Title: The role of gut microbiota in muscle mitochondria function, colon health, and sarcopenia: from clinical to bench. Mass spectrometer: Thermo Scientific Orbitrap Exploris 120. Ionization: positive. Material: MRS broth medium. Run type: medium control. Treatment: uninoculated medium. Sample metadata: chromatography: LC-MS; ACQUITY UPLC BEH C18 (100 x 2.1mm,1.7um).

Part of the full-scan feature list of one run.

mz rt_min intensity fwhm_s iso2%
465.3 0.62 9.9e6 11 -
102.1 0.62 8.7e6 16 -
371.2 0.62 8.4e6 3 -
716.0 0.62 8.4e6 5 -
82.1 0.62 8.0e6 4 -
760.5 0.63 2.0e8 4 -
761.0 0.63 1.7e8 4 -
747.5 0.63 2.2e7 5 -
748.0 0.63 1.4e7 5 -
84.5 0.63 9.1e6 4 -
782.5 0.64 1.9e8 5 6
783.0 0.64 1.7e8 5 -
432.3 0.64 1.5e8 3 4
516.3 0.64 1.1e8 5 6
746.5 0.64 2.2e7 5 -
759.5 0.64 1.5e7 5 -
298.1 0.64 1.5e7 3 -
747.0 0.64 1.4e7 5 -
88.1 0.64 1.3e7 3 -
437.2 0.64 9.5e6 3 -
711.5 0.64 9.2e6 5 -
86.9 0.64 8.6e6 5 -
770.0 0.65 1.9e7 5 -
769.0 0.65 1.5e7 5 -
733.5 0.65 9.3e6 5 -
476.3 0.66 1.7e8 4 5
805.0 0.66 1.6e8 5 -
769.5 0.66 2.2e7 5 -
768.5 0.66 2.1e7 4 -
755.5 0.66 1.0e7 5 -
89.4 0.66 9.6e6 5 -
826.5 0.67 2.1e8 5 -
804.5 0.67 2.1e8 5 -
560.3 0.67 2.0e8 5 6
827.0 0.67 1.8e8 5 -
791.5 0.67 2.7e7 5 -
825.5 0.67 2.3e7 3 -
790.5 0.67 2.1e7 5 -
814.0 0.67 1.8e7 5 -
791.0 0.67 1.8e7 5 -
